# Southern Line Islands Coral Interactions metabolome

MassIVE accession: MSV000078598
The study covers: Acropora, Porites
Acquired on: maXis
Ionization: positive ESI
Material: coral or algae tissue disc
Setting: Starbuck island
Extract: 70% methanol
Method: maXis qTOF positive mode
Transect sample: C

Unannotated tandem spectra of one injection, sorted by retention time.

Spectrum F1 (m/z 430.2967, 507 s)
[
- 86.118/5
- 117.096/5
- 129.088/4
- 137.129/5
- 139.082/5
- 151.139/5
- 153.051/5
- 162.944/4
- 163.076/5
- 165.087/9
- 166.991/5
- 168.073/4
- 175.115/5
- 189.163/5
- 202.119/5
- 207.083/5
- 209.018/6
- 213.118/4
- 218.095/6
- 233.121/4
- 244.098/10
- 245.102/4
- 281.083/5
- 295.201/6
- 306.123/5
- 310.222/4
- 313.202/5
- 315.156/4
- 318.165/63
- 319.169/16
- 346.239/4
- 371.190/5
- 373.325/5
- 427.333/5
- 428.344/9
- 430.291/100
]

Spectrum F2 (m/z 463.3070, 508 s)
[
- 63.884/7
- 105.068/7
- 107.017/6
- 113.063/7
- 123.079/6
- 139.070/6
- 139.117/7
- 147.119/6
- 149.097/6
- 155.111/6
- 162.082/7
- 163.150/6
- 175.109/7
- 190.122/6
- 191.108/11
- 213.045/7
- 213.144/6
- 221.047/6
- 221.201/7
- 222.188/6
- 234.125/8
- 239.060/7
- 247.174/8
- 250.142/21
- 264.102/6
- 289.203/6
- 310.688/8
- 351.179/47
- 352.181/8
- 362.210/7
- 365.190/8
- 377.231/8
- 387.254/7
- 405.293/10
- 461.360/19
- 463.303/100
]

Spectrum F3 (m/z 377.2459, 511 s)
[
- 47.933/45
- 98.983/100
- 109.099/39
- 111.045/42
- 119.088/41
- 132.088/41
- 136.905/37
- 137.131/43
- 154.948/40
- 155.014/43
- 157.073/36
- 160.121/33
- 163.073/50
- 165.091/36
- 176.990/51
- 179.104/41
- 185.009/34
- 193.084/40
- 200.965/37
- 211.054/46
- 219.140/33
- 223.088/42
- 223.165/40
- 232.035/37
- 238.119/34
- 261.084/47
- 266.118/62
- 268.191/41
- 283.075/36
- 289.172/35
- 303.198/48
- 311.113/34
- 334.270/38
- 350.328/40
- 375.215/34
- 375.243/45
]

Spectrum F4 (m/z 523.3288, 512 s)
[
- 80.099/21
- 109.103/22
- 133.062/24
- 135.113/21
- 137.159/27
- 142.100/27
- 151.073/22
- 161.067/27
- 183.064/25
- 189.193/24
- 190.129/22
- 199.071/22
- 205.077/21
- 206.149/22
- 219.137/24
- 222.146/23
- 225.077/65
- 232.177/23
- 236.133/41
- 238.156/22
- 246.087/26
- 248.137/25
- 275.730/27
- 279.137/24
- 321.217/32
- 322.180/23
- 338.919/22
- 366.260/22
- 391.253/27
- 411.208/23
- 417.191/23
- 455.367/26
- 520.411/26
- 521.316/38
- 521.799/23
- 523.329/100
]

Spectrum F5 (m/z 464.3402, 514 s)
[
- 118.960/17
- 123.118/26
- 136.079/14
- 149.097/40
- 163.111/44
- 171.079/14
- 183.049/16
- 188.108/17
- 189.056/14
- 190.124/30
- 191.107/29
- 205.161/20
- 209.133/14
- 213.167/14
- 232.132/30
- 236.109/25
- 236.160/45
- 242.110/14
- 250.144/100
- 251.148/16
- 260.129/24
- 264.190/22
- 265.175/22
- 278.142/32
- 279.148/14
- 288.834/17
- 291.227/14
- 296.152/22
- 306.204/36
- 307.212/14
- 329.314/14
- 335.221/14
- 352.210/21
- 367.197/15
- 461.354/36
- 464.335/32
]

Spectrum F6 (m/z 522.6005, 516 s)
[
- 107.048/9
- 113.058/8
- 121.064/9
- 121.099/9
- 123.045/10
- 123.083/8
- 136.135/10
- 147.121/11
- 150.091/11
- 151.151/11
- 163.153/14
- 165.121/9
- 190.128/9
- 192.137/24
- 218.106/9
- 237.115/8
- 245.117/9
- 245.192/9
- 262.110/13
- 264.127/18
- 265.121/16
- 278.167/9
- 293.129/9
- 315.205/9
- 327.219/9
- 349.200/8
- 350.402/9
- 359.250/9
- 408.267/9
- 409.222/14
- 449.283/10
- 464.265/9
- 465.269/9
- 486.771/9
- 519.398/13
- 522.596/100
]

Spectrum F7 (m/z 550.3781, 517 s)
[
- 117.964/25
- 123.044/22
- 125.089/22
- 185.060/30
- 206.107/22
- 207.097/22
- 208.129/25
- 216.137/34
- 217.196/23
- 235.213/33
- 237.156/28
- 239.164/24
- 264.118/38
- 276.155/71
- 283.233/24
- 293.139/26
- 304.159/39
- 305.264/29
- 322.163/100
- 323.164/40
- 328.235/24
- 332.216/37
- 333.240/38
- 347.194/25
- 360.227/75
- 361.224/24
- 364.722/23
- 378.226/76
- 388.285/25
- 393.235/24
- 427.268/23
- 437.253/24
- 439.265/25
- 490.351/34
- 491.348/24
- 547.374/25
]

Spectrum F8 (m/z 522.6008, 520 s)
[
- 111.114/8
- 123.047/8
- 150.064/10
- 180.069/8
- 187.091/9
- 190.126/17
- 194.084/9
- 231.167/8
- 236.121/8
- 242.290/8
- 257.270/8
- 262.107/8
- 262.133/8
- 308.101/9
- 315.230/9
- 332.010/8
- 342.106/11
- 361.275/9
- 375.176/8
- 396.243/7
- 399.368/8
- 407.893/8
- 420.217/10
- 428.338/8
- 436.321/8
- 447.180/8
- 451.420/9
- 460.349/8
- 462.221/10
- 481.250/22
- 482.512/8
- 486.319/8
- 519.263/8
- 522.596/100
]

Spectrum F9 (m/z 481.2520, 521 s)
[
- 97.107/16
- 121.086/16
- 125.000/15
- 133.098/16
- 133.984/17
- 135.115/15
- 137.096/21
- 138.104/18
- 152.151/16
- 153.090/16
- 159.083/15
- 180.107/18
- 186.123/19
- 191.178/26
- 195.086/14
- 206.081/15
- 206.124/15
- 220.169/14
- 222.087/16
- 226.250/18
- 251.121/28
- 253.129/14
- 259.244/24
- 279.267/16
- 296.204/15
- 329.787/17
- 361.271/17
- 365.178/14
- 369.177/23
- 417.256/15
- 425.183/37
- 442.320/15
- 445.696/15
- 479.275/15
- 479.349/18
- 481.247/100
]

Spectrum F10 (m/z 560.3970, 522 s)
[
- 108.087/14
- 125.130/14
- 165.131/12
- 179.144/12
- 181.081/12
- 193.087/15
- 229.100/14
- 250.182/12
- 255.165/12
- 289.153/12
- 291.081/12
- 294.178/12
- 307.169/12
- 334.288/14
- 360.224/12
- 413.293/12
- 416.305/13
- 419.295/14
- 423.225/18
- 443.325/12
- 446.249/22
- 448.263/16
- 459.346/26
- 472.267/14
- 485.404/12
- 495.292/14
- 501.330/12
- 502.390/15
- 504.393/12
- 506.329/12
- 524.366/15
- 539.264/14
- 557.416/13
- 557.476/16
- 558.382/58
- 560.394/100
]

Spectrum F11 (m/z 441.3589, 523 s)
[
- 111.111/10
- 123.043/12
- 149.134/8
- 159.113/9
- 175.149/9
- 179.069/9
- 181.120/8
- 191.106/10
- 193.084/11
- 193.222/8
- 199.141/9
- 209.098/10
- 218.095/10
- 219.172/9
- 241.142/10
- 245.276/8
- 255.165/10
- 257.156/8
- 257.226/8
- 266.212/11
- 283.206/8
- 285.227/10
- 296.139/8
- 311.113/9
- 314.234/8
- 316.185/10
- 335.986/9
- 358.214/9
- 380.275/11
- 403.319/8
- 405.369/8
- 420.454/10
- 429.348/8
- 439.278/8
- 439.360/23
- 441.355/100
]

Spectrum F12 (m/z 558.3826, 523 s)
[
- 123.041/11
- 127.040/10
- 191.068/11
- 205.125/14
- 205.162/12
- 219.213/11
- 223.064/10
- 237.082/15
- 237.113/11
- 251.092/16
- 268.243/13
- 271.178/12
- 277.134/11
- 291.166/12
- 316.118/10
- 319.218/10
- 323.188/11
- 324.155/11
- 334.120/12
- 348.200/11
- 355.244/10
- 360.296/15
- 367.167/13
- 390.304/12
- 419.326/13
- 441.207/17
- 441.245/12
- 446.250/33
- 447.245/11
- 448.265/14
- 460.281/14
- 496.272/11
- 501.386/10
- 522.362/12
- 555.389/10
- 558.375/100
]

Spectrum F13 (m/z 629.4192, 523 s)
[
- 106.879/21
- 183.062/18
- 234.113/18
- 242.101/18
- 247.097/17
- 279.144/20
- 280.996/17
- 288.924/41
- 290.128/19
- 308.153/21
- 309.174/18
- 317.223/19
- 324.153/20
- 327.158/18
- 332.290/32
- 344.179/19
- 354.985/17
- 357.145/18
- 359.224/18
- 361.271/17
- 377.261/20
- 406.323/17
- 417.175/18
- 423.232/27
- 429.422/17
- 431.330/18
- 451.273/20
- 463.291/30
- 501.281/17
- 519.287/18
- 525.437/17
- 526.364/18
- 568.401/20
- 568.436/29
- 569.407/27
- 629.410/100
]

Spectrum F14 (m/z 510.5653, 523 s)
[
- 98.985/50
- 106.085/51
- 111.116/58
- 117.068/49
- 137.140/57
- 149.132/49
- 150.137/58
- 151.043/64
- 163.082/56
- 165.051/100
- 167.120/49
- 168.107/69
- 177.090/64
- 177.133/50
- 179.061/56
- 205.091/53
- 211.059/51
- 212.215/56
- 225.129/78
- 235.165/53
- 237.119/55
- 258.282/56
- 268.298/74
- 282.307/77
- 315.361/57
- 319.286/56
- 343.193/57
- 355.146/56
- 398.219/50
- 421.246/52
- 446.323/50
- 480.146/65
- 492.542/77
- 508.335/93
- 508.552/67
- 508.566/74
]

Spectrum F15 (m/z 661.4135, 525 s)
[
- 95.086/16
- 131.072/19
- 137.131/19
- 158.957/17
- 175.117/16
- 190.125/16
- 195.097/18
- 210.029/23
- 250.113/17
- 250.176/18
- 270.140/24
- 277.103/30
- 278.108/17
- 295.208/20
- 320.233/22
- 331.206/17
- 363.245/18
- 390.245/18
- 449.381/19
- 475.339/17
- 527.451/20
- 530.445/16
- 548.413/16
- 551.190/19
- 571.837/18
- 603.461/16
- 657.541/16
- 657.595/16
- 658.371/16
- 658.420/40
- 659.396/33
- 659.432/25
- 659.453/32
- 659.501/18
- 659.536/21
- 661.407/100
]

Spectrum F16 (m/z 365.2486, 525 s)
[
- 90.976/52
- 109.101/53
- 119.082/39
- 122.105/33
- 123.043/100
- 139.074/50
- 149.028/98
- 158.970/47
- 160.958/42
- 173.134/32
- 180.147/36
- 182.115/47
- 185.133/51
- 195.061/39
- 196.060/47
- 197.009/42
- 209.087/34
- 227.089/36
- 236.249/36
- 239.168/31
- 239.205/52
- 241.163/55
- 256.262/42
- 267.096/50
- 271.256/42
- 277.172/35
- 281.073/33
- 293.163/50
- 297.091/40
- 303.143/43
- 315.110/52
- 317.258/38
- 317.840/41
- 333.281/47
- 345.224/40
- 356.209/51
]

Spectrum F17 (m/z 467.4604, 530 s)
[
- 107.054/38
- 111.047/32
- 112.998/27
- 129.070/30
- 151.074/34
- 151.147/46
- 153.117/29
- 155.074/31
- 161.057/54
- 161.133/41
- 163.076/33
- 169.026/31
- 172.123/32
- 177.098/27
- 180.171/31
- 187.107/28
- 190.051/33
- 190.089/40
- 196.213/28
- 207.068/56
- 225.079/77
- 226.094/27
- 240.265/39
- 242.279/28
- 261.151/29
- 264.970/31
- 280.307/28
- 286.316/32
- 354.190/30
- 406.441/52
- 408.444/30
- 433.478/29
- 449.442/100
- 450.445/55
- 465.265/44
- 465.314/67
]

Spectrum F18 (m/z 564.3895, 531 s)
[
- 119.082/21
- 132.104/27
- 135.111/21
- 149.093/22
- 156.099/29
- 181.045/34
- 195.147/22
- 205.148/21
- 212.166/27
- 217.105/24
- 226.952/42
- 242.094/20
- 247.200/23
- 279.144/23
- 279.294/25
- 282.317/38
- 312.293/26
- 350.212/21
- 370.258/30
- 371.275/31
- 392.236/52
- 411.204/21
- 415.355/20
- 447.307/20
- 482.383/68
- 483.286/25
- 483.386/85
- 504.366/61
- 505.359/61
- 537.961/36
- 540.416/20
- 561.343/25
- 561.381/27
- 561.442/20
- 562.378/20
- 564.387/100
]

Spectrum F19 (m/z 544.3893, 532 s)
[
- 133.067/16
- 139.077/23
- 152.918/17
- 156.069/29
- 161.059/25
- 175.025/16
- 179.068/23
- 183.064/35
- 185.080/39
- 198.097/20
- 207.064/41
- 225.073/100
- 226.081/17
- 235.134/17
- 256.266/17
- 258.130/16
- 263.128/40
- 264.120/17
- 281.141/41
- 331.166/16
- 357.731/17
- 361.212/19
- 370.259/46
- 371.258/25
- 381.141/16
- 395.483/30
- 431.260/21
- 432.235/20
- 436.275/16
- 482.382/31
- 485.364/20
- 489.330/25
- 503.266/20
- 507.517/17
- 541.357/27
- 541.408/20
]

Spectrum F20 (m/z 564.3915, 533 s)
[
- 137.054/13
- 156.061/14
- 158.961/27
- 167.143/13
- 178.141/12
- 191.146/17
- 193.083/13
- 197.093/14
- 208.138/13
- 219.104/13
- 226.953/26
- 227.960/13
- 231.277/14
- 253.147/16
- 286.308/16
- 319.236/13
- 340.129/14
- 354.194/13
- 370.266/47
- 371.264/21
- 374.244/16
- 392.240/39
- 393.227/20
- 452.255/21
- 462.388/14
- 482.383/71
- 483.384/18
- 484.158/13
- 484.385/13
- 504.360/100
- 505.370/16
- 516.239/15
- 533.360/13
- 548.590/13
- 562.447/16
- 564.385/84
]

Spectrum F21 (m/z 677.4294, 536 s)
[
- 117.099/22
- 124.094/19
- 125.984/27
- 162.122/16
- 171.139/16
- 185.079/16
- 194.198/15
- 233.079/20
- 264.122/15
- 270.968/19
- 272.954/16
- 279.086/20
- 295.225/15
- 312.153/21
- 361.241/16
- 364.217/19
- 375.327/15
- 390.374/20
- 391.287/20
- 415.311/15
- 446.373/16
- 463.300/26
- 463.763/17
- 476.168/19
- 548.376/17
- 549.356/16
- 553.337/17
- 563.434/21
- 577.443/16
- 619.404/15
- 642.926/17
- 643.421/19
- 662.068/17
- 674.549/28
- 675.477/18
- 677.420/100
]

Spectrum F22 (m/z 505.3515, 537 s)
[
- 98.922/23
- 123.045/26
- 123.114/20
- 137.070/23
- 151.151/20
- 153.048/21
- 177.133/28
- 178.968/20
- 181.115/22
- 184.022/26
- 235.090/23
- 263.088/20
- 291.159/24
- 293.173/21
- 305.132/36
- 307.256/20
- 343.308/24
- 359.182/21
- 391.204/35
- 393.225/100
- 401.299/23
- 415.392/44
- 416.382/23
- 423.229/21
- 429.266/22
- 441.376/28
- 445.269/20
- 447.366/24
- 458.361/23
- 465.312/23
- 484.267/21
- 489.309/24
- 502.355/30
- 503.332/46
- 503.338/74
- 503.405/66
]

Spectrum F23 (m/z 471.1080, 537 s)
[
- 109.097/11
- 111.114/11
- 116.053/43
- 134.069/10
- 136.063/15
- 140.079/12
- 167.140/11
- 172.114/100
- 173.124/21
- 202.183/12
- 220.933/10
- 226.948/11
- 240.030/11
- 263.262/13
- 277.143/13
- 286.030/26
- 288.016/11
- 289.138/11
- 293.174/11
- 295.232/16
- 297.219/12
- 298.238/10
- 301.140/11
- 315.114/14
- 319.218/12
- 334.288/13
- 339.326/11
- 345.236/12
- 359.247/12
- 360.224/12
- 361.174/11
- 375.177/13
- 413.289/11
- 437.295/11
- 469.318/20
- 471.111/12
]

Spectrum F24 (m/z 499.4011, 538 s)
[
- 107.087/8
- 113.059/7
- 123.085/8
- 139.112/9
- 151.078/9
- 167.112/8
- 179.093/8
- 184.146/8
- 195.097/8
- 199.127/9
- 200.142/7
- 201.129/8
- 223.168/7
- 225.048/8
- 226.952/15
- 235.128/7
- 246.159/7
- 278.184/7
- 278.211/9
- 279.036/11
- 279.081/7
- 291.108/8
- 294.883/8
- 296.704/10
- 336.183/8
- 346.172/8
- 417.406/8
- 435.233/7
- 439.140/8
- 456.339/8
- 465.239/9
- 488.235/9
- 496.329/9
- 496.826/8
- 497.383/9
- 499.396/100
]

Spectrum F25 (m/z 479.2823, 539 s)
[
- 95.086/32
- 105.038/40
- 107.085/36
- 133.103/38
- 137.094/47
- 159.938/34
- 177.087/34
- 180.077/34
- 180.102/35
- 184.106/31
- 191.170/34
- 194.087/38
- 205.123/31
- 217.190/31
- 223.095/44
- 225.009/40
- 247.241/32
- 253.134/35
- 254.291/37
- 258.276/33
- 263.178/50
- 301.105/31
- 303.198/33
- 347.276/40
- 359.711/37
- 398.164/34
- 417.234/31
- 419.324/43
- 420.295/31
- 460.430/35
- 464.517/92
- 465.535/32
- 472.111/34
- 477.311/63
- 477.345/33
- 479.285/100
]

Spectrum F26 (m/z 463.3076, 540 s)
[
- 113.061/4
- 123.041/4
- 141.052/5
- 149.137/3
- 151.152/4
- 164.922/3
- 171.963/4
- 180.125/4
- 183.060/6
- 209.081/4
- 265.113/4
- 285.135/4
- 293.190/4
- 305.208/4
- 351.178/37
- 351.294/4
- 352.184/8
- 353.192/8
- 354.197/4
- 365.327/5
- 380.108/4
- 403.318/5
- 404.260/4
- 405.128/4
- 407.243/9
- 409.225/4
- 410.131/4
- 437.911/4
- 449.258/4
- 459.304/4
- 460.375/4
- 461.217/6
- 461.245/5
- 461.283/5
- 461.363/10
- 463.304/100
]

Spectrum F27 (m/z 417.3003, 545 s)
[
- 111.078/44
- 117.077/55
- 123.080/53
- 149.018/42
- 149.095/55
- 161.135/39
- 177.096/44
- 182.998/50
- 187.129/52
- 190.128/44
- 203.044/50
- 204.106/40
- 214.116/51
- 231.102/40
- 239.085/48
- 249.147/55
- 251.124/39
- 254.990/39
- 263.117/42
- 275.201/52
- 279.161/60
- 291.118/84
- 295.225/42
- 313.188/42
- 324.797/41
- 332.312/41
- 333.212/48
- 357.197/47
- 359.141/41
- 359.256/74
- 363.306/43
- 369.313/47
- 385.220/43
- 385.279/48
- 415.250/48
- 417.299/100
]

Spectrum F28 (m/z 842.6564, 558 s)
[
- 177.167/5
- 181.086/4
- 226.953/6
- 295.153/5
- 307.152/5
- 360.321/10
- 363.147/5
- 375.254/4
- 387.208/5
- 389.325/5
- 391.284/25
- 392.285/8
- 399.038/4
- 413.264/21
- 414.265/7
- 414.881/4
- 419.365/4
- 421.438/4
- 438.499/5
- 451.375/14
- 451.455/4
- 472.337/26
- 473.390/4
- 474.354/60
- 475.360/15
- 477.317/100
- 477.379/4
- 478.316/19
- 479.320/8
- 510.557/11
- 511.581/4
- 572.392/7
- 573.397/9
- 574.422/5
- 575.288/4
- 641.434/5
]

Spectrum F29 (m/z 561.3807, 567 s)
[
- 123.034/14
- 125.098/13
- 133.066/13
- 147.120/20
- 177.088/17
- 183.175/12
- 185.144/13
- 226.958/24
- 235.133/12
- 237.111/47
- 239.128/14
- 247.131/12
- 253.067/14
- 271.142/14
- 279.184/13
- 281.212/14
- 293.166/12
- 321.198/14
- 389.251/12
- 391.289/18
- 415.363/12
- 449.254/34
- 449.359/15
- 450.205/14
- 450.273/14
- 460.387/12
- 485.385/13
- 501.420/20
- 558.301/12
- 558.448/23
- 558.557/21
- 559.310/26
- 559.392/23
- 559.400/29
- 559.453/40
- 561.376/100
]

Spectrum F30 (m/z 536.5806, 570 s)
[
- 99.061/5
- 109.102/5
- 116.056/8
- 129.056/7
- 153.053/6
- 159.110/5
- 175.122/6
- 198.930/5
- 204.191/6
- 219.095/6
- 222.119/5
- 234.122/6
- 242.928/5
- 255.284/6
- 266.149/6
- 267.164/6
- 268.963/6
- 270.324/6
- 284.296/12
- 291.118/6
- 334.354/6
- 363.245/8
- 370.840/6
- 399.365/7
- 454.228/5
- 463.964/6
- 475.369/6
- 490.498/5
- 493.553/6
- 495.262/7
- 516.528/6
- 533.385/6
- 534.348/7
- 534.417/10
- 534.997/6
- 536.574/100
]
